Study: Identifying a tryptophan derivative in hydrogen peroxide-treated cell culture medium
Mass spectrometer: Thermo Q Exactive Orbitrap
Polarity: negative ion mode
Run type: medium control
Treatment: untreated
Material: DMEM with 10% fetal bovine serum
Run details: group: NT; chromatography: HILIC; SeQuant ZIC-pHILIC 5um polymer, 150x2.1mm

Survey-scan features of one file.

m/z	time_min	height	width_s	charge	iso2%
129.0575	7.35	1.4e5	11	-	-
207.0770	7.35	9.3e4	16	-	-
94.9961	7.35	7.5e4	38	-	-
188.0772	7.35	7.4e4	19	-	-
190.0503	7.35	7.3e4	16	-	-
164.0650	7.35	4.2e4	54	-	-
107.0240	7.37	1.4e5	45	-	-
116.0243	7.37	1.1e5	46	-	-
160.0620	7.37	9.9e4	48	-	-
129.0039	7.37	9.5e4	4	-	-
135.0666	7.37	9.1e4	30	-	-
174.0665	7.37	6.7e4	25	1	-
109.0508	7.37	4.3e4	28	-	-
179.0568	7.37	4.3e4	24	-	-
147.0302	7.37	4.1e4	35	-	-
89.0136	7.37	3.4e4	58	-	-
234.0993	7.37	3.0e4	69	-	-
219.0882	7.37	2.7e4	25	-	-
205.1089	7.37	2.3e4	8	-	-
324.9797	7.37	2.1e4	13	-	-
192.0772	7.37	2.1e4	14	-	-
136.1001	7.39	9.2e4	16	-	-
302.0006	7.39	7.8e4	9	-	-
237.1242	7.39	7.3e4	107	-	-
142.0401	7.39	3.8e4	23	-	-
92.0323	7.39	3.2e4	40	-	-
147.0554	7.39	3.2e4	43	-	-
134.8637	7.39	2.9e4	19	-	-
225.0197	7.39	2.4e4	7	-	-
622.9950	7.39	2.3e4	22	-	-
235.1701	7.39	2.2e4	108	-	-
172.0621	7.41	1.8e5	49	-	-
130.0595	7.41	1.7e5	15	1	-
106.0203	7.41	1.0e5	11	-	-
94.9629	7.41	7.4e4	20	-	-
282.1090	7.41	6.6e4	9	-	-
380.9753	7.41	5.7e4	11	-	-
93.0178	7.41	5.2e4	19	-	-
303.9969	7.41	5.2e4	9	-	-
150.0163	7.41	4.9e4	16	-	-
169.0511	7.41	4.6e4	31	-	-
205.0726	7.41	4.0e4	22	-	-
280.0566	7.41	4.0e4	10	-	-
241.0841	7.41	3.9e4	50	-	-
269.1158	7.41	3.4e4	17	-	-
213.0141	7.41	3.4e4	9	-	-
259.0719	7.41	3.1e4	9	-	-
213.0777	7.41	2.6e4	69	-	-
172.0508	7.41	2.5e4	49	-	-
256.9785	7.41	2.3e4	12	-	-
137.0743	7.41	2.2e4	15	-	-
245.1154	7.41	2.2e4	33	-	-
177.0410	7.41	2.1e4	61	-	-
281.0540	7.43	1.4e5	10	-	-
191.0061	7.43	7.8e4	16	-	-
176.0570	7.43	4.1e4	15	-	-
169.0115	7.43	3.0e4	19	-	-
204.0548	7.43	3.0e4	17	-	-
267.1000	7.43	3.0e4	24	-	-
340.1202	7.43	2.7e4	12	-	-
105.2632	7.43	2.4e4	19	-	-
185.0462	7.43	2.3e4	24	-	-
106.8256	7.43	2.3e4	21	-	-
161.8621	7.43	2.2e4	19	-	-
284.1265	7.43	2.2e4	21	-	-
120.0431	7.43	2.1e4	14	-	-
156.0059	7.45	7.4e4	18	-	-
121.0284	7.45	6.7e4	22	-	-
129.0583	7.48	1.4e5	9	-	-
106.0601	7.48	9.4e4	27	-	-
155.0089	7.48	5.6e4	19	-	-
112.0159	7.48	5.6e4	10	-	-
143.0353	7.48	4.3e4	8	-	-
310.0967	7.48	3.3e4	22	-	-
94.0036	7.48	2.2e4	62	-	-
103.0138	7.48	2.2e4	10	-	-
235.0721	7.50	5.9e4	17	-	-
107.0554	7.50	4.0e4	42	-	-
184.9891	7.50	3.3e4	15	-	-
214.0095	7.54	2.0e5	14	1	-
89.0084	7.54	2.8e4	23	-	-
136.0272	7.56	1.1e5	19	-	-
91.0389	7.56	5.4e4	9	-	-
252.0737	7.56	3.0e4	24	-	-
330.0695	7.58	7.2e4	13	-	-
192.0273	7.58	6.0e4	10	-	-
276.9930	7.58	3.9e4	10	-	-
235.9916	7.58	3.4e4	11	-	-
331.0664	7.62	7.7e4	15	-	-
91.0389	7.62	5.4e4	21	-	-
273.0764	7.62	5.4e4	18	-	-
123.9877	7.62	5.4e4	16	-	-
135.0302	7.65	1.4e5	28	-	-
231.9432	7.65	8.7e4	11	-	-
237.9501	7.65	4.1e4	37	-	-
236.0786	7.65	3.0e4	18	-	-
146.9971	7.65	2.7e4	19	-	-
254.0893	7.65	2.4e4	20	-	-
131.0433	7.65	2.2e4	45	-	-
249.8930	7.65	2.1e4	9	-	-
90.0087	7.67	1.8e5	46	-	-
101.9798	7.67	6.1e4	18	-	-
222.0629	7.67	5.7e4	16	-	-
143.0353	7.67	4.1e4	16	-	-
226.0578	7.67	3.8e4	23	-	-
240.0736	7.67	3.3e4	23	-	-
150.9201	7.67	3.1e4	14	-	-
270.0845	7.67	2.3e4	25	-	-
225.9262	7.69	1.1e5	12	-	-
106.0204	7.69	9.9e4	7	-	-
196.0623	7.69	5.3e4	27	-	-
279.0847	7.69	4.7e4	18	-	-
238.0579	7.69	4.3e4	16	-	-
316.9212	7.69	3.8e4	10	-	-
124.9830	7.69	3.5e4	14	-	-
107.0155	7.69	3.5e4	22	-	-
256.0687	7.69	3.3e4	31	-	-
148.9692	7.69	3.0e4	18	-	-
200.0419	7.69	2.7e4	20	-	-
199.0467	7.69	2.5e4	20	-	-
174.0413	7.69	2.4e4	18	-	-
267.0847	7.69	2.3e4	21	-	-
261.0741	7.69	2.3e4	19	-	-
281.1003	7.69	2.3e4	18	-	-
213.0624	7.69	2.3e4	15	-	-
253.0842	7.69	2.2e4	22	-	-
130.0598	7.71	1.4e5	13	-	-
188.0687	7.71	7.0e4	22	-	-
339.9273	7.71	5.2e4	15	1	-
417.9051	7.71	2.8e4	14	-	-
315.9278	7.71	2.6e4	40	-	-
162.9390	7.71	2.4e4	12	-	-
278.0481	7.71	2.4e4	11	-	-
180.9407	7.71	2.2e4	11	-	-
391.9088	7.71	2.1e4	45	-	-
314.9307	7.73	3.3e4	41	-	-
293.1005	7.75	2.7e4	23	-	-
135.9554	7.75	2.1e4	12	-	-
257.9354	7.77	2.2e4	19	-	-
236.9529	7.79	6.8e4	35	-	-
313.9311	7.81	2.0e5	36	-	-
188.0771	7.81	8.2e4	17	-	-
136.1001	7.81	6.4e4	17	-	-
215.0644	7.81	4.6e4	8	-	-
163.3454	7.81	2.5e4	14	-	-
130.1133	7.83	1.4e5	18	-	-
209.0410	7.83	2.5e4	17	-	-
341.1203	7.83	2.1e4	10	-	-
170.0791	7.86	4.9e4	12	-	-
231.0231	7.86	4.3e4	11	-	-
85.9985	7.86	3.5e4	7	-	-
337.0446	7.86	2.8e4	20	-	-
304.0527	7.88	3.5e4	11	-	-
233.0210	7.88	3.4e4	10	-	-
338.0417	7.88	3.0e4	23	-	-
161.0460	7.90	7.9e4	7	-	-
143.0353	7.90	3.1e4	11	-	-
147.0302	7.90	2.8e4	6	-	-
278.1246	7.93	8.5e4	21	-	-
74.0236	7.93	5.8e4	21	-	-
192.0329	7.93	3.2e4	22	-	-
144.0292	7.95	1.1e5	18	-	-
203.0667	7.95	5.8e4	21	-	-
126.0186	7.95	5.8e4	18	-	-
140.9853	7.95	3.7e4	12	-	-
104.0342	7.95	3.4e4	17	-	-
146.0124	7.95	3.4e4	9	-	-
176.0015	7.97	7.1e4	17	-	-
299.0786	7.97	5.7e4	21	-	-
91.0389	7.97	5.3e4	23	-	-
239.0592	7.97	4.8e4	17	-	-
139.0061	7.97	4.3e4	21	-	-
168.0269	7.97	3.6e4	20	-	-
232.0258	7.97	2.2e4	21	-	-
148.0099	7.97	2.1e4	6	-	-
137.0346	8.01	2.0e5	21	1	-
116.0342	8.01	1.6e5	17	-	-
150.0386	8.01	1.0e5	16	-	-
134.8637	8.01	3.3e4	18	-	-
84.0444	8.01	3.1e4	22	-	-
132.8668	8.03	5.5e4	21	-	-
93.0448	8.03	5.2e4	19	-	-
321.0082	8.03	4.6e4	12	-	-
117.0312	8.03	3.0e4	16	-	-
206.0338	8.03	2.8e4	18	-	-
148.0755	8.03	2.5e4	14	-	-
320.0111	8.05	2.0e5	14	-	-
328.0229	8.05	1.8e5	15	1	13
149.0398	8.05	1.1e5	16	-	-
153.0533	8.05	8.0e4	16	-	-
156.0524	8.05	7.8e4	16	-	-
188.0356	8.05	5.5e4	17	-	-
325.0906	8.05	5.2e4	16	-	-
319.0767	8.05	3.5e4	13	-	-
377.0484	8.05	3.5e4	18	-	-
324.0056	8.05	3.3e4	14	-	-
399.9865	8.05	2.9e4	14	-	-
397.9888	8.05	2.8e4	16	-	-
153.0595	8.05	2.8e4	12	-	-
260.1268	8.05	2.1e4	27	-	-
